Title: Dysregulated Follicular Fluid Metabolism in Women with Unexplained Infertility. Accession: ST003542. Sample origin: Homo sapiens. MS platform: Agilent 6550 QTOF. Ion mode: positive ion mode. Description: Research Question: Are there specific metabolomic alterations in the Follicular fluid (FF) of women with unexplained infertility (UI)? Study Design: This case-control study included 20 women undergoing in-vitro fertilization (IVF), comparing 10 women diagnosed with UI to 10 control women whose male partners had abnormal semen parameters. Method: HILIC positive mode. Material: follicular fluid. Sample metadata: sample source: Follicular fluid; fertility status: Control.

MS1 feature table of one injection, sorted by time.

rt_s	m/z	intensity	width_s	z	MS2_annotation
264	739.508	1.2e4	17	-
264	723.533	1.1e4	20	-
264	685.557	1.0e4	17	1
264	778.565	8.3e3	17	-
264	774.536	8.3e3	14	1
266	675.539	2.7e5	15	1
266	480.341	1.4e5	14	1
266	768.548	4.3e4	14	1
266	673.522	2.6e4	15	1
266	724.524	2.1e4	15	-
266	764.515	2.1e4	14	1
266	766.531	1.4e4	14	1
266	627.528	1.3e4	14	1
266	754.570	1.3e4	17	-
266	792.548	1.2e4	15	1
266	606.443	7.4e3	19	1
269	578.413	6.5e4	12	1	C30H61NO7P+
269	740.514	1.8e4	14	-
269	744.547	1.7e4	15	1
269	647.506	9.7e3	14	-
272	544.336	1.6e6	16	1
272	568.336	4.3e5	12	1
272	550.382	2.1e5	12	1	LPC 20:1, C28H56NO7P [M+H]+
272	592.464	4.2e4	12	1	C32H67NO6P+
272	188.069	4.1e4	17	1
272	572.364	3.6e4	12	1
272	582.290	3.4e4	12	1
272	566.317	2.9e4	16	1
272	247.142	2.7e4	15	1
272	538.382	1.9e4	16	1
272	144.079	1.0e4	17	-
272	118.064	9.8e3	17	-
272	606.291	9.2e3	12	-
272	718.425	8.9e3	15	1
272	603.528	8.7e3	15	-
276	524.368	6.1e6	16	1	LPC 18:0, C26H54NO7P [M+H]+
276	522.352	2.7e6	17	1	LPC 18:1, C26H52NO7P [M+H]+
276	546.351	5.8e5	16	1
276	506.356	1.7e5	17	1
276	562.322	1.1e5	16	1
276	548.365	9.4e4	16	1
276	542.318	8.2e4	19	1
276	560.306	4.5e4	16	1
276	558.290	3.2e4	28	1
276	564.433	2.3e4	16	1
276	487.275	1.0e4	17	-
276	527.331	8.5e3	19	-
276	536.364	8.5e3	16	-
276	528.339	7.8e3	17	-
276	525.190	7.6e3	72	-
278	520.336	2.6e6	19	1
278	510.352	2.2e5	19	1
278	504.340	6.2e4	17	1
278	502.325	5.9e4	16	1
278	508.334	1.9e4	26	-
283	496.339	1.2e7	28	1	LPC 16:0, C24H50NO7P [M+H]+
283	478.326	6.8e5	16	1	C24H49NO6P+
283	991.666	5.7e5	13	1
283	104.106	7.8e4	23	1
283	459.244	4.7e4	16	1
283	989.646	1.6e4	13	1
283	475.218	1.3e4	16	-
283	258.108	1.2e4	16	-
283	476.308	1.0e4	16	-
285	518.319	4.9e5	19	1	C24H50NNaO7P+
285	494.321	3.0e5	16	1
285	534.292	2.6e5	25	1
285	482.321	1.5e5	16	1
285	508.371	1.1e5	16	1
285	963.631	1.2e4	10	-
285	554.386	1.0e4	29	-
288	468.305	3.1e5	12	1	LPC 14:0, C22H46NO7P [M+H]+
288	482.356	2.6e5	16	1
288	690.394	3.0e4	16	1
288	158.116	2.4e4	35	-
288	490.287	1.2e4	9	-
288	719.563	8.7e3	16	-
288	506.265	7.8e3	68	-
291	835.657	1.1e4	16	1
291	467.298	7.7e3	32	-
295	782.563	9.9e4	53	1
295	786.595	9.6e4	50	-	PC 36:2, C44H84NO8P [M+H]+
295	760.577	7.3e4	53	1	PC 34:1, C42H82NO8P [M+H]+
295	784.577	6.3e4	53	-
295	810.594	5.9e4	50	1	PC 38:4, C46H84NO8P [M+H]+
295	806.562	3.8e4	53	1
295	341.219	3.3e4	29	-
295	808.576	2.8e4	53	1
295	788.605	2.0e4	50	1
295	412.257	1.9e4	26	1
295	565.561	1.3e4	58	1
295	834.592	1.3e4	50	1
295	455.297	1.3e4	42	1
295	526.334	1.2e4	27	-
295	394.245	9.9e3	30	-
295	349.086	9.5e3	49	-
295	780.544	9.3e3	46	-
295	423.166	8.4e3	19	-
295	426.275	7.4e3	49	-
299	663.447	2.5e4	54	1	C42H64O4P+
299	540.355	9.7e3	23	1
299	569.368	9.6e3	47	-
299	531.402	8.5e3	54	1
299	106.085	8.3e3	24	-
299	200.185	8.0e3	20	-
299	721.499	7.9e3	69	1
302	144.101	1.8e5	20	1
302	609.276	1.3e5	51	1	C33H41N2O9+
302	537.530	1.6e4	93	1
302	332.239	8.1e3	14	-
302	473.261	7.7e3	69	1
305	512.331	5.1e4	13	1
305	211.153	2.2e4	195	1
305	471.088	1.9e4	34	1
305	601.350	1.8e4	59	1
308	197.138	2.3e4	241	1
308	573.319	2.2e4	59	1
312	548.287	2.6e4	47	1
312	469.130	9.9e3	59	-
312	282.190	7.6e3	141	-
315	118.085	7.0e5	20	1
315	302.194	7.7e4	40	1
315	502.292	1.4e4	24	-
315	675.170	1.4e4	49	1
318	454.290	1.9e4	13	-
318	227.148	1.2e4	223	-
318	478.288	1.2e4	20	-
318	480.305	1.1e4	17	-
325	504.261	1.1e5	59	1
325	627.529	1.0e5	13	1
325	361.091	6.1e4	27	1
325	328.158	4.5e4	45	1
325	887.556	2.6e4	13	-
325	904.583	2.6e4	10	-
325	909.538	2.3e4	13	-
325	515.317	2.1e4	41	1
325	543.346	1.7e4	41	-
325	360.095	1.2e4	27	-
325	405.098	1.1e4	24	-
325	311.131	1.0e4	52	-
325	683.156	8.2e3	45	1
325	568.355	7.9e3	27	-
325	596.393	7.4e3	44	-
329	463.101	2.1e4	40	1
329	603.529	1.9e4	10	-
329	575.497	1.0e4	17	-
329	462.104	8.9e3	40	-
332	455.115	1.1e5	56	1
332	454.118	2.1e4	55	-
332	131.117	1.3e4	25	-
336	268.173	8.4e3	159	-
339	235.059	3.2e5	29	1
339	138.054	1.5e5	19	1
339	333.113	1.2e5	22	1
339	249.074	5.6e4	29	1
339	509.216	5.1e4	22	1
339	185.138	3.6e4	25	-
339	114.102	1.8e4	64	-
339	164.928	1.6e4	22	-
339	262.069	1.5e4	29	-
339	276.087	9.1e3	25	-
343	421.165	2.3e5	29	1
347	174.122	1.3e4	313	-
347	382.862	9.6e3	26	-
354	120.079	3.7e4	18	-
354	204.121	3.6e4	14	-
354	585.264	2.2e4	14	-
354	584.258	1.9e4	14	-
354	166.086	1.0e4	14	-
358	416.210	2.9e5	50	1
358	160.097	1.2e5	14	1
358	399.183	1.7e4	53	1
358	437.138	9.5e3	89	-
358	121.038	7.6e3	87	-
361	266.119	9.6e3	14	-
365	146.080	6.2e4	17	-	C6H12NO3+
365	188.069	2.0e4	14	-
365	254.074	1.4e4	24	-
365	100.075	1.2e4	21	-
368	220.080	4.8e4	28	1
368	236.147	2.7e4	27	-
368	160.059	1.7e4	28	-
368	258.168	1.2e4	21	1
368	345.084	8.2e3	38	1
371	103.038	7.5e3	31	-
375	460.236	2.9e5	24	1
375	377.139	2.4e5	17	1
375	372.184	2.3e5	20	1
375	289.088	1.9e5	21	1
375	465.191	1.2e5	20	1
375	245.061	7.1e4	21	1
375	267.108	1.2e4	28	-
375	443.209	1.2e4	27	-
375	393.113	9.7e3	24	-
375	130.085	9.5e3	20	-
375	562.303	8.2e3	38	-
379	279.135	1.1e5	312	-
379	240.124	4.8e4	357	1
379	116.069	4.3e4	24	-
379	364.187	3.7e4	45	1
379	334.177	3.1e4	737	-
379	199.153	3.0e4	97	-
379	128.117	2.4e4	60	-
379	113.106	2.3e4	74	-
379	433.208	1.7e4	57	1
379	636.337	1.5e4	24	1
379	362.171	1.3e4	759	1
379	270.190	1.2e4	97	-
379	224.129	1.1e4	776	-
379	680.365	1.1e4	31	-
379	419.228	9.2e3	112	-
379	332.161	9.0e3	771	-
379	403.197	8.7e3	56	-
379	213.169	8.2e3	100	-
379	518.276	7.6e3	27	-
382	212.094	3.6e5	21	1
382	283.130	3.4e5	17	1
382	297.146	3.2e5	17	1
382	336.156	2.6e5	13	1
382	350.172	2.3e5	17	1
382	354.167	1.7e5	17	-
382	320.162	1.3e5	17	1
382	265.120	1.2e5	17	-
382	368.182	9.5e4	17	1
382	352.187	9.1e4	17	1
382	421.208	8.5e4	17	1
382	407.193	7.2e4	17	1
382	423.224	6.7e4	21	1
382	391.198	6.0e4	13	1
382	397.209	5.6e4	13	1
382	405.213	4.4e4	17	1
382	439.219	4.1e4	17	1
382	468.245	3.7e4	17	1
382	326.173	3.7e4	17	-
382	494.261	3.6e4	17	1
382	476.250	3.1e4	17	1
382	176.072	2.9e4	21	-
382	409.208	2.9e4	21	1
382	393.213	2.8e4	17	-
382	379.198	2.7e4	21	-
382	266.106	2.7e4	21	-
382	411.224	2.7e4	13	1
382	338.170	2.7e4	17	-
382	492.245	2.6e4	17	1
382	286.129	2.5e4	17	-
382	482.260	2.4e4	13	1
382	478.230	2.4e4	13	-
382	407.225	2.4e4	13	-
382	169.143	2.2e4	17	-
382	435.225	2.1e4	13	1
382	480.245	2.0e4	21	1
382	452.250	2.0e4	28	1
382	366.202	2.0e4	21	1
382	311.161	1.9e4	709	1
382	242.196	1.8e4	17	-
382	266.157	1.8e4	13	-
382	419.192	1.8e4	21	1
382	466.265	1.8e4	21	1
382	281.149	1.8e4	29	-
382	437.240	1.7e4	28	-
382	448.255	1.7e4	17	-
382	450.237	1.7e4	17	-
382	464.250	1.7e4	17	-
382	247.109	1.7e4	28	-
382	340.188	1.6e4	21	-
382	553.296	1.6e4	17	-
382	537.302	1.5e4	21	1
382	171.159	1.5e4	21	-
382	206.101	1.5e4	10	-
382	240.179	1.4e4	24	-
382	523.287	1.4e4	28	1
382	547.286	1.3e4	17	-
382	324.158	1.3e4	25	-
382	365.218	1.3e4	17	-
382	519.290	1.2e4	17	-
382	592.313	1.2e4	21	-
382	125.111	1.2e4	14	-
382	388.143	1.2e4	53	-
382	309.180	1.1e4	125	-
382	535.287	1.1e4	21	-
382	434.239	1.1e4	21	-
382	478.263	1.1e4	17	-
382	533.272	1.1e4	13	-
382	116.106	1.1e4	17	-
382	226.109	1.0e4	21	-
382	256.175	1.0e4	20	-
382	508.277	1.0e4	21	-
382	228.180	1.0e4	17	-
382	256.120	1.0e4	24	-
382	382.197	9.7e3	46	-
382	356.165	9.6e3	24	-
382	563.285	9.6e3	10	-
382	313.232	9.5e3	17	-
382	490.266	9.4e3	21	-
382	521.273	9.2e3	17	-
382	344.169	9.2e3	31	-
382	161.163	8.8e3	32	-
382	438.238	8.3e3	51	-
382	394.212	8.3e3	28	-
382	327.170	8.1e3	18	-
382	549.266	8.0e3	14	-
382	395.195	7.9e3	14	-
382	606.326	7.9e3	38	-
382	311.215	7.5e3	14	-
385	425.204	4.7e4	21	1
385	322.177	4.6e4	25	1
385	539.283	1.8e4	21	1
385	565.297	1.5e4	21	-
385	395.228	1.4e4	47	-
385	510.256	1.3e4	21	-
385	363.203	1.2e4	21	-
385	436.254	1.0e4	28	-
385	409.242	9.7e3	25	-
385	507.290	8.9e3	25	-
385	324.193	8.7e3	33	-
385	551.282	8.0e3	28	-
385	608.338	7.8e3	32	-
388	308.162	2.9e4	25	-
388	454.265	1.5e4	29	1
388	496.243	1.5e4	21	-
388	383.230	1.3e4	29	1
388	610.316	1.1e4	18	-
388	525.302	9.4e3	32	1
388	198.122	7.7e3	70	-
392	143.080	1.0e5	22	1
392	815.689	1.5e4	113	-
396	369.214	1.6e4	33	1
396	406.152	1.4e4	26	-
396	440.250	1.4e4	40	1
396	511.288	9.1e3	44	1
400	162.111	9.8e4	15	-
400	298.178	1.4e4	34	-
400	194.116	1.3e4	47	-
403	129.101	1.1e4	41	-
403	164.090	8.4e3	27	-
408	124.038	1.4e4	27	-
411	132.076	5.3e5	15	-
411	276.142	2.0e4	27	-
411	342.137	1.9e4	23	-
411	294.152	1.4e4	27	-
411	100.075	1.1e4	19	-
415	159.075	2.0e4	19	-
415	189.122	7.4e3	19	-
419	365.103	2.2e5	15	1	C12H22NaO11+
419	146.091	6.1e4	11	-
419	455.115	3.6e4	193	1
419	361.092	2.0e4	126	1
419	432.149	1.8e4	113	1
419	381.077	1.3e4	11	-
419	360.155	1.0e4	695	-
419	485.060	9.7e3	15	-
422	158.116	2.3e4	22	-
422	129.064	1.8e4	19	-
422	454.118	8.2e3	198	-
430	280.136	2.0e4	104	-
430	262.126	1.9e4	26	-
433	258.109	1.6e6	15	1
433	104.106	1.9e5	15	-
433	130.048	7.8e4	15	-
433	252.143	5.3e4	46	1
433	184.071	2.6e4	15	-
433	147.075	1.9e4	18	-
441	239.104	1.0e5	15	-
449	270.098	1.4e4	591	1
453	159.074	1.5e4	20	-
453	342.138	1.1e4	16	-
465	266.121	1.8e5	15	1
465	248.111	1.4e5	15	-
465	234.095	2.3e4	23	-
468	252.105	8.8e3	23	-
480	527.154	5.4e4	23	1	C18H32NaO16+
483	338.339	1.1e4	285	-
503	277.102	8.5e3	56	-
507	689.205	2.2e4	19	1
507	157.059	8.3e3	28	-
511	259.091	9.4e3	59	-
519	124.038	1.7e4	39	-
531	250.985	2.0e4	222	-
538	201.100	7.5e3	296	-
543	263.104	1.8e4	771	-
546	365.189	7.9e3	118	-
601	422.211	1.5e4	42	-
605	266.104	1.4e4	206	-
612	381.185	1.0e4	69	-
639	367.168	1.1e4	429	-
674	139.049	3.9e4	37	1
719	308.089	1.4e4	264	1
719	348.067	8.2e3	487	-
723	266.119	1.0e4	59	-
734	174.085	8.9e3	606	-
737	184.071	8.1e3	33	-
745	176.089	3.3e4	19	-
774	266.108	1.5e4	80	-
796	161.060	1.2e4	390	-
808	259.125	1.1e4	17	-
811	287.122	8.3e3	17	1
814	295.129	3.9e4	597	-
833	160.048	3.3e4	358	-
833	205.069	8.7e3	622	-
836	112.049	9.1e3	482	-
